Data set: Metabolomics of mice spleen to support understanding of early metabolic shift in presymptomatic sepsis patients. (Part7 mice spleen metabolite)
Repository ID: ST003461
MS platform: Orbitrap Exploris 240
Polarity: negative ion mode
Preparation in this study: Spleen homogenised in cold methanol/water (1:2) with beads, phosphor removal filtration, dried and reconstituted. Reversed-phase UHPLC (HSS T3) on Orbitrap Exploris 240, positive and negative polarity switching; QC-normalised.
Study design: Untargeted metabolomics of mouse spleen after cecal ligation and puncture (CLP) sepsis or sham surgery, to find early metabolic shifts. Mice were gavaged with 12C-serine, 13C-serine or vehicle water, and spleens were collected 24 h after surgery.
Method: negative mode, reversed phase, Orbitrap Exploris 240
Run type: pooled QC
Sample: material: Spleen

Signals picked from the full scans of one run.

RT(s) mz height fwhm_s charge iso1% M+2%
116 272.958 1.8e5 3 - - -
116 304.984 1.6e5 3 - - -
116 258.978 1.6e5 3 - - -
116 164.836 1.6e5 16 - - -
116 239.903 1.2e5 13 - - -
116 128.878 1.0e5 16 - - -
116 183.848 9.4e4 10 - - -
116 187.861 9.4e4 10 - - -
116 305.992 8.7e4 3 - - -
116 463.923 7.9e4 3 - - -
116 128.035 7.6e4 3 - - -
116 185.845 6.8e4 10 - - -
116 262.929 6.7e4 3 - - -
116 238.858 5.9e4 10 - - -
117 178.018 1.9e5 3 - - -
118 244.167 3.0e5 3 1 12 -
118 219.845 2.2e5 9 - - -
118 116.928 1.9e5 14 - - -
118 197.808 1.4e5 9 - - -
118 171.077 1.1e5 5 - - -
118 170.833 7.7e4 14 - - -
118 201.088 7.3e4 11 - - -
118 274.141 3.9e5 3 - - -
119 229.874 1.9e5 13 - - -
119 221.842 1.5e5 10 - - -
119 203.067 9.6e4 4 - - -
119 274.105 7.5e4 3 - - -
120 355.910 1.1e5 4 - - -
120 321.930 1.0e5 4 - - -
120 353.913 1.0e5 4 - - -
120 257.819 1.0e5 9 - - -
120 255.822 1.0e5 9 - - -
120 195.811 9.5e4 9 - - -
120 340.943 7.8e4 4 - - -
120 270.157 6.5e4 3 - - -
120 315.941 6.1e4 4 - - -
120 328.969 6.1e4 4 - - -
120 199.805 6.0e4 9 - - -
120 395.953 5.9e4 4 - - -
121 223.902 9.5e4 9 - - -
121 102.934 6.8e4 19 - - -
121 102.949 2.9e5 14 - - -
121 511.793 1.1e5 13 1 24 -
122 205.840 4.8e5 8 - - -
122 197.902 4.7e5 8 - - -
122 100.934 3.7e5 4 - - -
122 129.936 2.6e5 6 - - -
122 163.847 2.2e5 7 - - -
122 161.850 2.0e5 8 - - -
122 187.874 1.8e5 7 - - -
122 209.834 1.7e5 8 - - -
122 199.899 1.6e5 8 - - -
122 219.863 1.6e5 7 - - -
122 129.867 1.3e5 7 - - -
122 101.941 1.1e5 27 - - -
122 144.923 1.1e5 6 - - -
122 189.870 1.1e5 7 - - -
122 238.875 1.0e5 8 - - -
122 173.926 1.0e5 7 - - -
122 213.873 8.6e4 8 - - -
122 148.879 8.3e4 8 - - -
122 123.878 8.3e4 7 - - -
122 119.908 7.9e4 4 - - -
122 265.890 7.8e4 5 - - -
122 143.884 7.8e4 6 - - -
122 85.947 7.3e4 7 - - -
122 283.856 7.0e4 7 - - -
122 275.919 6.9e4 8 - - -
122 228.846 6.8e4 8 - - -
122 165.844 6.8e4 8 - - -
122 303.913 6.3e4 9 - - -
122 91.912 5.9e4 8 - - -
122 656.715 5.8e4 5 1 35 14
122 145.881 5.6e4 6 - - -
123 123.902 1.5e5 9 - - -
123 179.936 1.4e5 10 - - -
123 153.912 1.3e5 8 - - -
123 465.787 1.1e5 9 1 25 -
123 133.907 8.9e4 9 - - -
123 293.885 8.4e4 5 - - -
123 231.871 7.2e4 13 - - -
123 248.904 6.1e4 9 - - -
124 249.055 1.9e5 4 - - -
124 157.968 5.6e4 4 - - -
125 367.869 5.9e4 5 - - -
125 114.020 5.8e4 3 - - -
126 178.920 4.1e5 4 - - -
126 186.045 3.9e5 3 1 8 31
126 232.976 2.7e5 3 - - -
126 144.959 1.3e5 4 - - -
126 229.972 1.3e5 4 - - -
126 203.014 1.3e5 4 - - -
126 332.900 1.1e5 4 - - -
126 377.897 9.1e4 5 - - -
126 214.897 7.4e4 3 - - -
126 420.916 7.0e4 5 1 40 -
126 376.926 7.0e4 3 - - -
126 87.009 6.7e4 4 - - -
126 389.168 6.5e4 4 - - -
126 243.968 4.4e5 5 - - -
126 268.978 2.0e5 4 - - -
126 229.952 1.8e5 4 - - -
126 187.978 1.8e5 4 - - -
126 188.949 1.8e5 4 - - -
126 227.937 1.8e5 5 - - -
126 313.004 1.3e5 3 - - -
126 180.917 1.2e5 4 - - -
126 185.962 8.7e4 4 - - -
126 183.947 7.6e4 5 - - -
126 221.012 7.0e4 3 - - -
126 227.973 6.5e4 3 - - -
126 242.979 6.4e4 3 - - -
126 464.942 5.8e4 4 - - -
127 346.880 2.0e5 5 1 14 -
127 374.042 7.7e4 4 1 41 -
127 331.024 7.6e4 4 - - -
127 392.885 7.3e4 5 - - -
127 115.021 7.2e4 5 - - -
127 319.987 5.7e4 4 - - -
128 262.087 1.6e5 4 1 7 -
128 262.909 1.4e5 8 - - -
128 259.910 1.0e5 7 - - -
128 260.909 9.5e4 7 - - -
128 334.880 7.2e4 8 - - -
128 261.910 5.9e4 7 - - -
128 264.912 5.8e4 6 - - -
129 171.947 4.9e5 6 - - -
129 213.889 3.0e5 8 - - -
129 215.886 2.0e5 8 - - -
129 223.918 1.7e5 8 - - -
129 233.947 1.3e5 8 - - -
129 256.911 8.6e4 8 - - -
129 169.899 8.2e4 8 - - -
129 179.928 7.9e4 8 - - -
129 201.957 7.7e4 4 - - -
129 171.896 6.2e4 7 - - -
129 258.909 5.9e4 6 - - -
129 261.073 1.1e5 4 - - -
129 379.877 9.1e4 5 - - -
129 225.915 6.0e4 8 - - -
129 189.957 5.7e4 8 - - -
130 368.995 8.5e4 3 - - -
130 379.024 7.3e4 3 - - -
130 344.055 6.5e4 3 - - -
130 370.992 6.1e4 3 - - -
131 228.099 1.3e5 4 1 9 -
131 126.881 1.2e5 6 - - -
131 389.053 9.5e4 3 - - -
131 187.109 8.7e4 4 - - -
131 128.878 7.5e4 6 - - -
131 183.848 6.4e4 8 - - -
131 187.861 6.1e4 6 - - -
132 300.042 5.7e4 4 - - -
133 173.093 3.5e5 4 1 7 -
133 102.949 2.7e5 8 - - -
133 317.044 1.2e5 4 - - -
133 319.045 1.2e5 5 - - -
133 306.008 1.0e5 4 - - -
133 488.158 1.0e5 3 - - -
133 316.036 9.7e4 4 - - -
133 345.978 9.3e4 4 - - -
133 524.135 8.8e4 3 - - -
133 307.016 7.8e4 3 - - -
133 333.088 5.8e4 4 - - -
133 360.062 5.7e4 3 - - -
133 339.989 5.7e4 4 - - -
133 274.859 8.6e4 32 1 17 -
134 219.845 1.6e5 11 - - -
134 255.822 7.4e4 12 - - -
136 405.975 7.4e4 4 - - -
136 100.934 3.1e5 4 - - -
136 209.834 1.0e5 8 - - -
136 189.870 8.3e4 7 - - -
136 275.919 7.0e4 6 - - -
136 303.913 7.0e4 9 - - -
136 102.934 6.9e4 38 - - -
136 252.916 6.3e4 7 - - -
136 85.946 6.2e4 6 - - -
137 161.850 1.2e5 7 - - -
137 219.863 1.2e5 7 - - -
137 213.873 6.1e4 7 - - -
138 238.875 8.5e4 7 - - -
138 257.819 7.2e4 12 - - -
139 348.859 2.5e5 26 - - -
139 191.020 1.1e5 7 - - -
140 293.975 3.9e5 4 - - -
140 352.022 3.5e5 3 - - -
140 248.976 3.3e5 4 - - -
140 134.865 3.2e5 11 - - -
140 102.949 2.8e5 6 - - -
140 301.982 2.8e5 4 1 10 -
140 273.917 2.8e5 4 - - -
140 155.874 2.8e5 10 - - -
140 304.869 2.3e5 27 1 16 -
140 275.913 1.9e5 2 - - -
140 614.838 1.5e5 4 1 44 13
140 237.055 1.5e5 4 - - -
140 336.992 1.4e5 4 - - -
140 136.863 1.2e5 11 - - -
140 285.942 1.0e5 4 - - -
140 290.987 1.0e5 4 - - -
140 326.964 9.2e4 4 - - -
140 349.868 8.1e4 5 - - -
140 294.962 7.1e4 4 - - -
140 449.910 6.3e4 4 - - -
140 439.905 6.0e4 4 - - -
141 451.905 4.6e5 4 1 24 8
141 283.946 3.7e5 4 - - -
141 385.983 3.5e5 4 - - -
141 282.937 3.4e5 4 - - -
141 233.953 3.1e5 3 - - -
141 510.005 3.0e5 4 1 18 -
141 545.063 2.9e5 3 - - -
141 274.906 2.2e5 4 - - -
141 360.953 2.2e5 4 1 22 -
141 463.999 2.1e5 4 1 25 -
141 499.058 1.8e5 2 - - -
141 223.924 1.6e5 3 - - -
141 232.931 1.5e5 5 - - -
141 387.980 1.4e5 3 - - -
141 338.971 1.3e5 4 - - -
141 394.016 1.3e5 3 - - -
141 284.934 1.3e5 4 - - -
141 405.899 1.2e5 4 1 16 -
141 238.948 1.2e5 4 - - -
141 188.941 1.1e5 5 1 15 -
141 290.971 1.1e5 4 - - -
141 717.884 1.0e5 4 1 34 -
141 406.959 9.7e4 4 - - -
141 341.993 9.3e4 3 - - -
141 264.013 8.2e4 4 - - -
141 229.937 6.7e4 5 - - -
141 554.951 6.5e4 3 - - -
141 296.923 6.4e4 3 - - -
141 410.902 6.2e4 5 - - -
141 499.976 6.1e4 3 - - -
141 334.977 5.9e4 4 - - -
141 185.947 5.8e4 5 - - -
141 230.966 5.7e4 4 - - -
141 272.909 3.1e5 4 - - -
141 308.885 1.4e5 4 - - -
141 310.882 1.3e5 4 - - -
141 350.925 9.4e4 4 - - -
141 305.944 7.8e4 4 - - -
141 158.908 6.3e4 9 - - -
141 276.139 6.3e4 4 - - -
142 170.833 7.5e4 32 - - -
143 157.872 1.8e5 10 - - -
144 235.076 1.3e5 4 1 12 -
144 656.715 5.8e4 6 - - -
144 305.932 5.6e4 4 - - -
146 180.900 1.5e5 109 - - -
147 239.903 1.5e5 120 - - -
148 126.881 1.4e5 6 - - -
148 170.871 1.2e5 16 - - -
148 183.848 8.9e4 5 - - -
148 339.838 7.7e4 5 - - -
148 238.858 6.4e4 4 - - -
148 189.858 6.1e4 5 - - -
148 185.845 5.9e4 6 - - -
148 160.842 3.7e5 5 1 3 92
148 164.836 1.1e5 6 - - -
148 187.861 9.1e4 4 - - -
149 359.996 1.3e5 4 1 12 18
149 403.105 1.0e5 4 1 19 -
149 358.107 7.1e4 4 1 22 38
149 358.988 6.8e4 5 - - -
152 102.949 2.9e5 12 - - -
154 163.847 2.4e5 32 - - -
154 161.850 2.4e5 30 - - -
154 219.863 2.0e5 34 - - -
154 209.834 1.8e5 35 - - -
154 238.875 1.3e5 50 - - -
154 197.808 1.1e5 37 - - -
154 195.811 9.6e4 37 - - -
154 228.846 7.3e4 28 - - -
156 89.024 4.0e5 6 - - -
156 102.949 2.9e5 8 - - -
157 68.996 4.3e5 14 - - -
157 134.865 3.5e5 5 - - -
157 219.845 2.1e5 87 - - -
157 221.842 1.3e5 87 - - -
158 228.968 1.9e5 4 - - -
158 217.931 1.3e5 4 - - -
158 262.015 1.0e5 4 - - -
158 227.960 9.4e4 5 - - -
158 309.990 9.1e4 4 - - -
158 290.010 7.0e4 4 - - -
158 244.963 6.8e4 5 - - -
158 373.890 6.3e4 4 - - -
158 253.909 6.2e4 5 - - -
158 244.004 6.0e4 4 - - -
158 275.907 5.6e4 4 - - -
159 254.897 4.8e5 4 - - -
159 272.958 3.8e5 4 1 7 -
159 288.877 3.7e5 4 1 7 88
159 298.906 2.0e5 4 1 7 62
159 218.939 1.9e5 4 - - -
159 292.871 9.9e4 4 - - -
159 345.966 9.7e4 4 - - -
159 255.822 9.2e4 35 - - -
159 257.819 9.0e4 35 - - -
159 256.894 8.2e4 4 - - -
159 208.910 7.1e4 4 - - -
159 234.934 7.0e4 4 - - -
159 220.936 6.0e4 4 - - -
159 89.024 3.7e5 6 - - -
159 243.062 7.7e4 4 - - -
159 368.158 6.0e4 4 - - -
160 129.936 4.6e5 4 - - -
160 144.923 2.1e5 4 - - -
160 173.926 1.9e5 4 - - -
160 304.145 1.8e5 5 1 10 -
160 119.908 1.5e5 3 - - -
160 85.947 1.3e5 4 - - -
160 101.934 1.0e5 3 - - -
160 210.958 9.4e4 4 - - -
160 289.068 8.6e4 4 - - -
160 115.921 8.1e4 3 - - -
160 271.057 7.6e4 4 - - -
160 256.963 7.3e4 4 - - -
160 134.895 7.1e4 4 - - -
160 163.897 6.7e4 6 - - -
160 199.805 6.4e4 36 - - -
161 102.934 6.6e4 11 - - -
163 187.861 1.0e5 6 - - -
163 231.871 7.8e4 89 - - -
164 132.868 4.0e5 7 - - -
164 229.874 2.2e5 89 - - -
164 155.874 2.0e5 14 - - -
164 403.105 1.6e5 4 1 20 -
164 358.107 1.3e5 4 1 16 30
164 126.881 1.3e5 7 - - -
164 136.863 1.2e5 7 - - -
164 134.988 1.0e5 120 - - -
164 128.878 9.8e4 6 - - -
164 180.973 8.6e4 87 - - -
164 393.076 7.2e4 4 - - -
164 189.858 6.1e4 6 - - -
164 339.838 5.7e4 8 - - -
165 123.902 1.6e5 37 - - -
166 367.071 8.0e4 4 - - -
166 412.069 5.8e4 5 1 28 -
169 169.907 6.8e4 52 - - -
170 165.844 7.9e4 27 - - -
172 116.929 2.8e5 34 - - -
172 129.867 1.5e5 34 - - -
172 143.884 8.7e4 35 - - -
172 242.887 7.3e4 41 - - -
173 100.934 3.3e5 11 - - -
173 129.936 2.5e5 11 - - -
173 187.874 1.9e5 33 - - -
173 123.902 1.7e5 26 - - -
173 223.902 1.3e5 52 - - -
173 189.871 1.3e5 35 - - -
173 213.873 1.2e5 34 - - -
173 293.885 1.1e5 34 - - -
173 123.878 1.0e5 34 - - -
173 265.890 1.0e5 33 - - -
173 85.947 7.7e4 11 - - -
173 119.908 6.8e4 10 - - -
173 145.881 6.0e4 32 - - -
173 210.879 6.0e4 20 - - -
173 122.894 5.6e4 50 - - -
175 322.045 1.6e5 5 1 10 -
176 308.162 1.7e5 5 1 20 -
177 463.793 5.7e4 21 - - -
178 263.071 1.5e5 4 - - -
181 260.125 4.5e5 4 1 11 -
182 317.126 6.4e4 5 1 27 -
183 344.031 1.0e5 5 - - -
183 345.039 6.7e4 4 - - -
184 116.928 2.3e5 4 - - -
184 334.003 8.6e4 4 - - -
184 68.996 4.9e5 8 - - -
185 311.974 4.8e5 4 1 8 68
185 162.839 2.4e5 8 - - -
185 160.842 2.3e5 8 - - -
185 286.026 1.6e5 4 - - -
185 275.997 1.2e5 4 - - -
185 287.034 9.3e4 4 - - -
185 164.836 7.6e4 9 - - -
185 464.114 7.1e4 3 - - -
185 474.142 7.1e4 4 - - -
185 289.034 6.1e4 6 - - -
185 277.005 5.8e4 4 - - -
185 339.838 5.6e4 6 - - -
185 187.861 5.6e4 6 - - -
187 102.934 7.3e4 23 - - -
188 220.909 6.5e4 80 - - -
189 89.024 3.1e5 6 - - -
190 283.856 6.8e4 14 - - -
190 317.937 6.6e4 5 - - -
191 129.936 4.9e5 3 - - -
191 116.928 3.3e5 8 - - -
191 144.923 2.0e5 8 1 8 -
191 173.926 1.9e5 4 - - -
191 119.908 1.5e5 3 - - -
191 85.947 1.4e5 4 - - -
191 101.934 9.5e4 3 - - -
